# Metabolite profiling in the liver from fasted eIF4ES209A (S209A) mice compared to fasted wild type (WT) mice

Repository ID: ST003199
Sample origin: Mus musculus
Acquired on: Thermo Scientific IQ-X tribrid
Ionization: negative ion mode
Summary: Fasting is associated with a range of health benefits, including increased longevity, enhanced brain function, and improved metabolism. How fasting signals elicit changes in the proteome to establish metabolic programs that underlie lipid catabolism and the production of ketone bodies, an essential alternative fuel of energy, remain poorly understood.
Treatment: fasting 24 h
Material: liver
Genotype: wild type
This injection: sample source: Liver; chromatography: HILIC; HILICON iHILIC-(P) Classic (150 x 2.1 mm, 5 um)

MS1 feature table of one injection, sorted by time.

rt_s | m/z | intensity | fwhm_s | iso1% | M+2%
220 | 71.014 | 8.6e4 | 12 | - | -
220 | 300.112 | 3.0e4 | 10 | 15 | -
222 | 186.045 | 1.9e5 | 13 | 5 | 26
222 | 89.246 | 2.9e4 | 13 | - | -
222 | 88.803 | 2.3e4 | 12 | - | -
222 | 293.033 | 1.9e4 | 9 | - | -
222 | 263.041 | 1.6e4 | 15 | - | -
222 | 155.999 | 1.5e4 | 10 | - | -
223 | 356.121 | 1.7e5 | 12 | 15 | -
223 | 197.031 | 1.1e5 | 9 | - | -
223 | 487.237 | 1.0e5 | 7 | 28 | -
223 | 243.115 | 7.4e4 | 7 | 25 | -
223 | 142.051 | 6.3e4 | 9 | - | -
223 | 193.029 | 3.5e4 | 9 | - | -
223 | 89.034 | 1.9e4 | 13 | - | -
223 | 281.088 | 1.7e4 | 9 | - | -
223 | 261.061 | 1.5e4 | 6 | - | -
223 | 258.079 | 1.4e4 | 6 | - | -
225 | 240.100 | 1.1e5 | 10 | 30 | -
225 | 481.208 | 9.6e4 | 12 | 26 | -
225 | 173.057 | 3.7e4 | 7 | - | -
225 | 364.107 | 2.2e4 | 7 | - | -
225 | 362.077 | 1.9e4 | 6 | - | -
225 | 204.088 | 1.6e4 | 7 | - | -
225 | 187.072 | 1.4e4 | 10 | - | -
226 | 305.118 | 1.0e5 | 9 | 13 | -
226 | 138.550 | 7.7e4 | 7 | - | -
226 | 231.099 | 6.9e4 | 9 | 15 | -
226 | 253.131 | 4.8e4 | 7 | - | -
226 | 203.104 | 2.4e4 | 9 | - | -
226 | 278.106 | 2.3e4 | 9 | - | -
226 | 107.923 | 1.5e4 | 13 | - | -
228 | 205.065 | 1.7e5 | 9 | 7 | 5
228 | 174.077 | 9.0e4 | 9 | - | -
228 | 244.130 | 8.5e4 | 9 | 11 | -
228 | 201.088 | 7.6e4 | 9 | - | -
228 | 175.025 | 5.1e4 | 7 | - | -
228 | 147.066 | 4.3e4 | 10 | - | -
228 | 230.103 | 3.7e4 | 12 | - | -
228 | 404.150 | 3.7e4 | 10 | 24 | -
